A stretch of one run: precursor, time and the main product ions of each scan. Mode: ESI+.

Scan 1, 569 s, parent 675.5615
<peaks>
133.103 (0.05)
141.128 (0.07)
221.155 (0.06)
247.168 (0.07)
247.241 (0.06)
263.240 (0.05)
275.204 (0.07)
281.250 (0.12)
299.261 (0.18)
300.264 (0.05)
321.259 (0.08)
339.270 (0.08)
340.276 (0.07)
357.282 (1.00)
358.286 (0.31)
359.288 (0.06)
536.518 (0.09)
538.513 (0.08)
</peaks>

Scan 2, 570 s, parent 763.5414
<peaks>
148.004 (0.01)
227.204 (0.01)
228.204 (0.02)
245.151 (0.01)
595.439 (0.01)
597.455 (0.01)
717.512 (0.01)
760.562 (0.01)
761.504 (0.01)
763.542 (1.00)
</peaks>

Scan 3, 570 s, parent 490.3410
<peaks>
208.044 (0.15)
215.089 (0.04)
490.340 (1.00)
</peaks>

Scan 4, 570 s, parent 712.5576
<peaks>
149.135 (0.07)
175.150 (0.07)
201.166 (0.09)
215.180 (0.08)
227.202 (0.79)
228.205 (0.06)
229.161 (0.06)
264.269 (0.15)
321.258 (0.16)
339.271 (0.37)
340.274 (0.11)
355.264 (0.07)
414.304 (1.00)
415.308 (0.32)
416.313 (0.07)
696.599 (0.09)
709.533 (0.08)
710.538 (0.06)
</peaks>

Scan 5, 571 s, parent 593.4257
<peaks>
216.930 (0.04)
310.315 (0.07)
590.519 (0.04)
590.571 (0.06)
593.423 (1.00)
</peaks>

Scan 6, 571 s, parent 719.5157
<peaks>
228.207 (0.01)
264.271 (0.02)
518.501 (0.01)
603.440 (0.01)
716.469 (0.01)
719.516 (1.00)
</peaks>

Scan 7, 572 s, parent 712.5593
<peaks>
145.102 (0.19)
199.150 (0.11)
215.182 (0.12)
227.146 (0.13)
227.203 (0.26)
245.156 (0.16)
309.261 (0.93)
310.264 (0.21)
319.245 (0.12)
337.256 (0.57)
338.260 (0.20)
355.267 (1.00)
356.271 (0.26)
412.291 (0.25)
413.292 (0.10)
414.305 (0.28)
430.300 (0.61)
431.304 (0.20)
</peaks>

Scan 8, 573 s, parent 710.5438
<peaks>
145.102 (0.17)
149.134 (0.16)
201.165 (0.10)
213.165 (0.09)
227.145 (0.14)
245.156 (0.19)
309.261 (1.00)
310.265 (0.26)
319.246 (0.13)
337.256 (0.61)
338.259 (0.15)
355.266 (0.91)
356.271 (0.24)
412.289 (0.24)
413.293 (0.08)
414.305 (0.12)
430.299 (0.54)
431.303 (0.19)
</peaks>

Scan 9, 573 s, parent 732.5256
<peaks>
357.275 (0.01)
414.303 (0.01)
452.281 (0.02)
454.295 (0.03)
455.302 (0.01)
657.507 (0.01)
729.577 (0.01)
730.520 (0.01)
732.527 (1.00)
</peaks>

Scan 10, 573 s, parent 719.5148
<peaks>
147.116 (0.01)
253.169 (0.01)
264.272 (0.01)
324.211 (0.04)
416.307 (0.01)
536.505 (0.02)
538.522 (0.01)
581.457 (0.02)
603.444 (0.05)
623.419 (0.01)
625.419 (0.02)
626.436 (0.03)
719.516 (1.00)
</peaks>

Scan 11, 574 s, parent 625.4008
<peaks>
331.958 (0.02)
351.965 (0.01)
393.975 (0.03)
413.982 (0.02)
415.978 (0.01)
455.993 (0.02)
476.000 (0.03)
477.994 (0.06)
478.997 (0.01)
540.013 (0.13)
541.014 (0.03)
558.022 (0.04)
622.036 (1.00)
623.039 (0.24)
625.399 (0.20)
</peaks>

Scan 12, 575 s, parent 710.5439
<peaks>
145.102 (0.27)
199.150 (0.12)
201.167 (0.12)
227.144 (0.14)
245.155 (0.22)
309.261 (0.89)
310.262 (0.21)
319.246 (0.13)
337.256 (0.51)
338.258 (0.18)
355.267 (1.00)
356.269 (0.30)
357.278 (0.12)
412.289 (0.24)
414.304 (0.15)
430.298 (0.64)
431.306 (0.21)
708.179 (0.10)
</peaks>

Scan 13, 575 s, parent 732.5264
<peaks>
149.134 (0.02)
177.123 (0.02)
195.142 (0.02)
215.184 (0.02)
339.272 (0.03)
357.283 (0.16)
358.283 (0.05)
359.294 (0.08)
414.304 (0.05)
436.286 (0.04)
437.290 (0.02)
452.285 (0.02)
454.299 (0.03)
455.299 (0.02)
716.535 (0.06)
717.532 (0.04)
730.509 (0.03)
732.527 (1.00)
</peaks>

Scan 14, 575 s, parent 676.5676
<peaks>
121.101 (0.05)
135.117 (0.06)
149.134 (0.05)
175.152 (0.05)
201.166 (0.05)
215.180 (0.06)
247.170 (0.05)
261.188 (0.07)
265.253 (0.08)
275.203 (0.05)
283.266 (0.09)
311.278 (0.06)
321.260 (0.06)
339.273 (0.10)
357.282 (1.00)
358.285 (0.31)
359.294 (0.04)
538.524 (0.06)
</peaks>

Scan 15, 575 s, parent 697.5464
<peaks>
149.133 (0.05)
158.082 (0.11)
161.134 (0.05)
201.166 (0.12)
215.180 (0.13)
229.163 (0.07)
229.199 (0.05)
243.178 (0.05)
243.211 (0.08)
321.262 (0.14)
339.271 (0.28)
340.275 (0.12)
414.305 (1.00)
415.308 (0.34)
416.312 (0.07)
680.600 (0.05)
695.529 (0.08)
697.545 (0.52)
</peaks>

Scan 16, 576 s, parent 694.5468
<peaks>
147.118 (0.04)
158.082 (0.11)
159.119 (0.04)
161.135 (0.06)
201.166 (0.14)
215.181 (0.16)
229.159 (0.07)
229.197 (0.08)
243.176 (0.05)
252.162 (0.05)
318.210 (0.07)
321.260 (0.13)
339.272 (0.33)
340.275 (0.10)
414.304 (1.00)
415.308 (0.34)
416.311 (0.06)
625.428 (0.05)
</peaks>

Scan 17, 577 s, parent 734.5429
<peaks>
135.118 (0.06)
149.136 (0.04)
195.139 (0.04)
215.182 (0.04)
268.302 (0.04)
310.326 (0.06)
339.271 (0.08)
357.282 (0.33)
358.287 (0.07)
359.296 (0.12)
360.298 (0.06)
414.304 (0.07)
436.287 (0.10)
716.527 (0.21)
717.529 (0.13)
731.552 (0.06)
732.526 (0.60)
734.540 (1.00)
</peaks>

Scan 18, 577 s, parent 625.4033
<peaks>
227.204 (0.03)
331.957 (0.02)
351.965 (0.01)
393.975 (0.04)
413.981 (0.02)
415.978 (0.02)
455.993 (0.03)
476.002 (0.02)
477.994 (0.05)
540.013 (0.12)
541.015 (0.02)
558.023 (0.05)
622.036 (1.00)
623.039 (0.26)
625.403 (0.16)
</peaks>

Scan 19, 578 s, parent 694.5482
<peaks>
147.118 (0.08)
158.084 (0.16)
187.151 (0.07)
201.165 (0.18)
215.181 (0.14)
229.197 (0.06)
243.174 (0.06)
243.214 (0.06)
304.188 (0.08)
318.211 (0.06)
321.256 (0.26)
339.273 (0.35)
340.276 (0.14)
414.305 (1.00)
415.305 (0.41)
625.427 (0.20)
626.429 (0.09)
680.608 (0.07)
</peaks>

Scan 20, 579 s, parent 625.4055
<peaks>
227.201 (0.01)
289.945 (0.02)
331.958 (0.02)
351.963 (0.01)
393.974 (0.03)
413.981 (0.02)
415.978 (0.02)
455.993 (0.02)
476.000 (0.03)
477.995 (0.05)
478.993 (0.01)
540.012 (0.12)
541.013 (0.02)
558.021 (0.05)
622.035 (1.00)
623.039 (0.25)
625.402 (0.22)
</peaks>

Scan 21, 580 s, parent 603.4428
<peaks>
116.995 (0.04)
118.000 (0.02)
131.008 (0.04)
159.039 (0.03)
189.051 (0.02)
213.089 (0.03)
253.119 (0.03)
267.135 (0.33)
268.145 (0.08)
281.156 (0.02)
323.200 (0.06)
324.207 (1.00)
325.211 (0.23)
326.225 (0.03)
356.197 (0.08)
601.432 (0.04)
601.485 (0.03)
603.442 (0.83)
</peaks>

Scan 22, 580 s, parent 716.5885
<peaks>
158.082 (0.08)
159.118 (0.05)
217.195 (0.04)
265.254 (0.04)
320.228 (0.04)
323.277 (0.16)
324.282 (0.05)
341.287 (0.36)
342.291 (0.10)
414.302 (0.09)
416.320 (0.76)
417.324 (0.22)
418.331 (0.04)
581.458 (0.05)
603.439 (0.11)
625.424 (0.05)
713.455 (1.00)
714.456 (0.57)
</peaks>

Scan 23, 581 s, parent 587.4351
<peaks>
284.293 (0.01)
294.223 (0.01)
475.307 (0.02)
548.545 (0.01)
558.025 (0.01)
585.484 (0.01)
587.435 (1.00)
</peaks>

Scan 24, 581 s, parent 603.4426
<peaks>
103.988 (0.04)
116.993 (0.03)
131.008 (0.02)
159.039 (0.03)
174.064 (0.04)
213.085 (0.03)
214.096 (0.03)
253.123 (0.03)
267.136 (0.45)
268.137 (0.08)
281.154 (0.03)
324.206 (1.00)
325.212 (0.24)
326.212 (0.04)
356.197 (0.06)
357.204 (0.04)
601.429 (0.04)
603.441 (0.91)
</peaks>

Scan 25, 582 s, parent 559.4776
<peaks>
107.085 (0.09)
123.118 (0.08)
149.137 (0.07)
175.147 (0.09)
191.183 (0.07)
201.167 (0.08)
235.171 (0.07)
291.237 (0.10)
305.250 (0.11)
319.261 (0.07)
333.286 (0.07)
375.328 (0.10)
407.336 (0.07)
417.378 (0.07)
475.383 (0.13)
541.462 (0.14)
557.456 (0.11)
559.476 (1.00)
</peaks>

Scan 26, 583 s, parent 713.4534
<peaks>
135.117 (0.03)
149.134 (0.03)
158.083 (0.03)
215.180 (0.05)
306.212 (0.03)
309.259 (0.03)
321.260 (0.04)
323.279 (0.05)
339.273 (0.11)
341.288 (0.10)
355.261 (0.03)
357.283 (0.03)
414.305 (0.33)
415.306 (0.09)
416.319 (0.22)
417.322 (0.06)
625.429 (0.04)
713.451 (1.00)
</peaks>

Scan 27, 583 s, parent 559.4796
<peaks>
93.071 (0.09)
95.085 (0.06)
107.082 (0.06)
109.102 (0.09)
111.118 (0.06)
123.118 (0.08)
131.088 (0.07)
149.135 (0.07)
151.152 (0.11)
161.130 (0.06)
219.211 (0.07)
277.221 (0.11)
305.250 (0.12)
319.273 (0.07)
403.363 (0.08)
541.466 (0.08)
557.458 (0.09)
559.482 (1.00)
</peaks>

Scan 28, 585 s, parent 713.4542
<peaks>
135.118 (0.04)
199.150 (0.02)
201.164 (0.03)
211.147 (0.03)
215.179 (0.04)
321.257 (0.08)
323.277 (0.04)
337.259 (0.03)
339.275 (0.15)
341.290 (0.02)
414.303 (0.39)
415.305 (0.10)
416.319 (0.12)
417.323 (0.02)
430.298 (0.04)
625.431 (0.04)
710.540 (0.06)
713.452 (1.00)
</peaks>

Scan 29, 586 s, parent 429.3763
<peaks>
107.086 (0.05)
137.096 (0.18)
139.078 (0.05)
149.097 (0.10)
163.113 (0.14)
165.092 (1.00)
166.098 (0.13)
177.092 (0.20)
177.127 (0.06)
184.891 (0.07)
187.114 (0.05)
191.107 (0.11)
205.124 (0.19)
206.130 (0.06)
219.141 (0.11)
233.161 (0.07)
427.307 (0.11)
429.378 (0.12)
</peaks>

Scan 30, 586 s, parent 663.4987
<peaks>
334.243 (0.04)
339.268 (0.02)
414.307 (0.03)
421.274 (0.10)
422.274 (0.03)
435.294 (0.02)
558.463 (0.03)
576.463 (0.10)
577.470 (0.04)
619.436 (0.03)
625.425 (0.35)
626.430 (0.13)
627.428 (0.04)
628.434 (0.03)
645.483 (0.07)
646.495 (0.03)
661.468 (0.02)
663.499 (1.00)
</peaks>

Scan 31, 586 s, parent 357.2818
<peaks>
133.102 (0.38)
135.114 (0.54)
159.120 (0.52)
171.119 (0.41)
187.126 (1.00)
355.314 (0.92)
357.285 (0.75)
</peaks>

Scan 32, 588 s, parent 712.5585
<peaks>
135.117 (0.05)
158.083 (0.10)
161.134 (0.05)
201.165 (0.06)
211.150 (0.06)
215.181 (0.11)
229.162 (0.07)
229.198 (0.05)
243.177 (0.05)
304.195 (0.05)
321.262 (0.12)
339.272 (0.33)
340.276 (0.09)
414.305 (1.00)
415.307 (0.34)
416.313 (0.05)
454.295 (0.09)
710.540 (0.12)
</peaks>

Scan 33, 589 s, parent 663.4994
<peaks>
128.033 (0.02)
133.086 (0.01)
229.158 (0.01)
334.241 (0.02)
421.273 (0.12)
422.272 (0.03)
429.345 (0.01)
435.280 (0.01)
558.457 (0.01)
576.465 (0.12)
577.465 (0.05)
624.408 (0.01)
625.423 (0.06)
626.425 (0.04)
627.439 (0.03)
645.492 (0.04)
660.522 (0.02)
663.498 (1.00)
</peaks>

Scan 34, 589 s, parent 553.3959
<peaks>
184.890 (0.01)
262.255 (0.02)
263.201 (0.07)
312.178 (0.01)
313.184 (1.00)
314.187 (0.21)
315.183 (0.05)
550.637 (0.08)
551.639 (0.05)
553.394 (0.48)
</peaks>

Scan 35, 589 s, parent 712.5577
<peaks>
135.117 (0.05)
147.117 (0.05)
158.083 (0.10)
201.166 (0.06)
215.181 (0.12)
229.160 (0.10)
229.196 (0.05)
304.197 (0.06)
321.260 (0.14)
322.263 (0.06)
339.272 (0.32)
340.275 (0.08)
414.304 (1.00)
415.308 (0.26)
416.311 (0.06)
454.297 (0.23)
455.300 (0.05)
710.539 (0.25)
</peaks>

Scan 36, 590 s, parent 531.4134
<peaks>
71.084 (0.02)
73.029 (0.05)
77.007 (0.03)
85.103 (0.10)
97.101 (0.03)
105.002 (1.00)
106.004 (0.05)
111.117 (0.03)
115.020 (0.02)
123.010 (0.04)
159.012 (0.02)
169.195 (0.03)
177.023 (0.05)
273.192 (0.02)
291.201 (0.03)
345.212 (0.12)
346.215 (0.02)
531.407 (0.04)
</peaks>

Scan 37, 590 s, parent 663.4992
<peaks>
128.035 (0.03)
233.191 (0.01)
334.242 (0.01)
421.273 (0.15)
422.278 (0.03)
435.286 (0.02)
530.465 (0.01)
558.457 (0.02)
576.468 (0.10)
577.470 (0.04)
578.468 (0.01)
602.505 (0.01)
625.423 (0.02)
626.425 (0.01)
627.436 (0.02)
645.489 (0.04)
646.492 (0.02)
663.499 (1.00)
</peaks>

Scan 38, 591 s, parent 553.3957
<peaks>
263.199 (0.07)
264.207 (0.01)
312.174 (0.02)
313.184 (1.00)
314.186 (0.23)
315.181 (0.05)
316.182 (0.01)
550.637 (0.09)
551.638 (0.04)
553.395 (0.46)
</peaks>

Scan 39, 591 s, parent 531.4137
<peaks>
71.087 (0.04)
73.029 (0.07)
77.006 (0.05)
85.102 (0.11)
99.117 (0.04)
105.002 (1.00)
106.004 (0.04)
106.997 (0.04)
111.119 (0.03)
121.064 (0.03)
123.011 (0.07)
177.021 (0.04)
195.038 (0.03)
241.222 (0.04)
273.193 (0.03)
345.212 (0.11)
529.540 (0.03)
531.417 (0.03)
</peaks>

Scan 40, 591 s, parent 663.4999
<peaks>
128.032 (0.04)
133.087 (0.02)
233.198 (0.01)
334.240 (0.02)
421.271 (0.12)
422.271 (0.02)
435.286 (0.02)
576.468 (0.13)
577.468 (0.04)
601.504 (0.02)
602.500 (0.02)
625.428 (0.03)
626.431 (0.02)
627.436 (0.02)
645.491 (0.04)
646.498 (0.02)
661.517 (0.01)
663.500 (1.00)
</peaks>

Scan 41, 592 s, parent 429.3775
<peaks>
137.097 (0.04)
149.098 (0.10)
151.077 (0.04)
163.113 (0.17)
164.115 (0.04)
165.092 (1.00)
166.095 (0.11)
175.111 (0.05)
177.092 (0.21)
179.107 (0.05)
187.114 (0.04)
191.108 (0.18)
201.131 (0.05)
205.123 (0.13)
219.140 (0.07)
233.153 (0.05)
427.303 (0.06)
429.376 (0.20)
</peaks>

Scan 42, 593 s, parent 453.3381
<peaks>
184.892 (0.02)
187.038 (1.00)
188.043 (0.09)
189.043 (0.01)
205.045 (0.02)
450.294 (0.26)
451.297 (0.10)
453.337 (0.13)
</peaks>

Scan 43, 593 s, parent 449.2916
<peaks>
80.951 (0.01)
111.041 (0.01)
127.038 (0.02)
184.891 (0.02)
187.038 (0.26)
337.165 (0.03)
447.293 (0.01)
449.291 (1.00)
</peaks>

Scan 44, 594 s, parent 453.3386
<peaks>
187.037 (1.00)
188.041 (0.12)
205.047 (0.03)
450.294 (0.16)
451.295 (0.04)
453.336 (0.13)
</peaks>

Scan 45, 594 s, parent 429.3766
<peaks>
135.081 (0.04)
149.098 (0.12)
159.119 (0.04)
163.114 (0.14)
165.092 (1.00)
166.095 (0.12)
167.073 (0.10)
175.112 (0.08)
177.092 (0.16)
179.108 (0.04)
189.128 (0.06)
191.108 (0.15)
201.128 (0.08)
205.123 (0.23)
219.139 (0.13)
233.155 (0.07)
427.307 (0.05)
429.374 (0.08)
</peaks>

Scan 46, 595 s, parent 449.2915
<peaks>
127.036 (0.01)
149.026 (0.01)
187.038 (0.29)
188.042 (0.02)
337.170 (0.02)
447.277 (0.02)
447.330 (0.01)
449.291 (1.00)
</peaks>

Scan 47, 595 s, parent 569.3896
<peaks>
282.281 (0.12)
283.285 (0.08)
284.297 (0.05)
299.313 (0.05)
310.313 (0.07)
311.316 (0.08)
566.337 (0.05)
569.390 (1.00)
</peaks>

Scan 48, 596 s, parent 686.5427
<peaks>
145.102 (0.24)
147.117 (0.10)
149.132 (0.14)
201.166 (0.09)
213.165 (0.10)
215.182 (0.12)
227.145 (0.13)
245.155 (0.21)
309.261 (1.00)
310.264 (0.29)
319.245 (0.17)
337.255 (0.54)
338.258 (0.19)
355.266 (0.87)
356.270 (0.27)
412.289 (0.23)
430.299 (0.47)
431.303 (0.16)
</peaks>

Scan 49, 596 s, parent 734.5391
<peaks>
414.307 (0.01)
417.244 (0.01)
452.286 (0.01)
454.297 (0.03)
455.306 (0.01)
458.269 (0.05)
459.279 (0.01)
476.271 (0.01)
569.393 (0.01)
659.517 (0.01)
669.430 (0.01)
697.484 (0.01)
730.513 (0.01)
731.510 (0.09)
732.519 (0.04)
734.541 (1.00)
</peaks>

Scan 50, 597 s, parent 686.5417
<peaks>
145.102 (0.19)
147.118 (0.12)
149.134 (0.16)
199.148 (0.13)
215.180 (0.11)
227.144 (0.12)
245.155 (0.21)
246.159 (0.10)
309.261 (1.00)
310.264 (0.30)
319.245 (0.11)
337.254 (0.54)
338.257 (0.14)
355.267 (0.87)
356.270 (0.20)
412.288 (0.21)
430.299 (0.50)
431.302 (0.10)
</peaks>

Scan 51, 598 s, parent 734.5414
<peaks>
414.309 (0.01)
417.243 (0.01)
419.256 (0.01)
452.273 (0.01)
454.287 (0.02)
455.300 (0.01)
458.270 (0.03)
569.387 (0.01)
659.509 (0.01)
675.507 (0.02)
676.503 (0.01)
697.484 (0.06)
698.489 (0.03)
699.498 (0.02)
730.511 (0.01)
731.514 (0.05)
732.520 (0.07)
734.540 (1.00)
</peaks>

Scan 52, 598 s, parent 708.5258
<peaks>
145.103 (0.04)
149.134 (0.04)
199.149 (0.03)
227.143 (0.05)
245.155 (0.04)
309.260 (0.23)
310.264 (0.04)
319.246 (0.04)
337.256 (0.18)
338.260 (0.03)
355.266 (0.24)
356.269 (0.04)
412.288 (0.07)
430.299 (0.13)
436.287 (0.03)
692.534 (0.05)
705.527 (0.05)
708.525 (1.00)
</peaks>

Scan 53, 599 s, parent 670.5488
<peaks>
135.118 (0.08)
147.117 (0.08)
149.132 (0.07)
158.083 (0.19)
187.150 (0.06)
201.165 (0.16)
215.181 (0.20)
231.174 (0.06)
243.215 (0.09)
318.209 (0.09)
321.261 (0.21)
322.264 (0.07)
339.271 (0.39)
340.274 (0.11)
414.304 (1.00)
415.309 (0.35)
416.312 (0.06)
667.629 (0.18)
</peaks>

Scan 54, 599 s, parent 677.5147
<peaks>
161.135 (0.01)
348.252 (0.02)
355.267 (0.01)
395.262 (0.01)
414.299 (0.01)
417.276 (0.01)
435.288 (0.12)
436.292 (0.03)
437.291 (0.01)
538.513 (0.01)
590.484 (0.11)
591.486 (0.04)
645.450 (0.03)
659.505 (0.03)
660.503 (0.02)
674.519 (0.01)
675.507 (0.04)
677.515 (1.00)
</peaks>

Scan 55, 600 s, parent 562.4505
<peaks>
119.091 (0.02)
281.301 (0.05)
282.282 (0.12)
309.333 (0.04)
310.312 (0.15)
311.322 (0.04)
320.225 (0.06)
321.228 (0.03)
334.242 (0.04)
559.381 (0.03)
559.524 (0.15)
560.529 (0.14)
562.449 (1.00)
</peaks>

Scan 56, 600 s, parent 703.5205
<peaks>
223.065 (0.02)
285.017 (0.02)
299.065 (0.04)
309.265 (0.02)
341.024 (0.02)
355.075 (0.04)
357.067 (0.02)
359.031 (0.03)
371.104 (0.02)
584.437 (0.03)
585.508 (0.02)
645.460 (0.04)
670.493 (0.06)
671.461 (0.03)
671.495 (0.04)
700.498 (0.13)
701.491 (0.04)
703.519 (1.00)
</peaks>

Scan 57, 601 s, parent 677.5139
<peaks>
128.033 (0.03)
255.218 (0.01)
348.250 (0.01)
373.281 (0.01)
417.277 (0.01)
435.286 (0.18)
436.291 (0.03)
538.525 (0.01)
572.479 (0.03)
590.478 (0.12)
591.487 (0.04)
592.488 (0.01)
615.508 (0.01)
645.452 (0.01)
659.507 (0.05)
660.511 (0.01)
675.513 (0.02)
677.515 (1.00)
</peaks>

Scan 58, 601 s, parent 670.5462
<peaks>
147.117 (0.08)
149.134 (0.06)
158.083 (0.12)
175.149 (0.06)
201.166 (0.18)
215.181 (0.18)
217.195 (0.06)
229.198 (0.06)
243.177 (0.07)
321.259 (0.15)
339.271 (0.41)
340.274 (0.11)
414.303 (1.00)
415.308 (0.27)
613.426 (0.08)
666.629 (0.06)
667.628 (0.43)
668.629 (0.11)
</peaks>

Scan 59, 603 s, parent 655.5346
<peaks>
135.118 (0.14)
145.063 (0.18)
145.103 (0.13)
147.118 (0.14)
149.133 (0.12)
161.135 (0.13)
215.180 (0.15)
221.154 (0.12)
245.157 (0.15)
251.238 (0.20)
280.265 (0.14)
308.260 (0.17)
309.261 (0.33)
337.255 (0.22)
355.266 (0.75)
356.270 (0.14)
357.282 (1.00)
358.287 (0.31)
</peaks>

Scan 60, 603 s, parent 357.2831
<peaks>
95.087 (0.70)
105.072 (0.44)
107.086 (0.98)
121.100 (0.57)
133.101 (1.00)
145.104 (0.67)
147.119 (0.52)
149.130 (0.42)
163.147 (0.45)
175.152 (0.40)
187.150 (0.41)
195.137 (0.43)
221.152 (0.41)
247.171 (0.45)
249.187 (0.40)
261.185 (0.39)
355.260 (0.46)
357.280 (0.73)
</peaks>

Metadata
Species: Homo sapiens
Acquired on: maXis
Preparation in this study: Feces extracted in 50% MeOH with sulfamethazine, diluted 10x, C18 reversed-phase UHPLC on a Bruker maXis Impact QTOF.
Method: C18 RP-UHPLC, Bruker maXis Impact
Material: feces
Extract: 50% methanol
Treatment: with buffer
Clinical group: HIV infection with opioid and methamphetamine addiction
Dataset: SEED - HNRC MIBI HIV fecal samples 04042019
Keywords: CMI, SEED, HIV, fecal, Human
MassIVE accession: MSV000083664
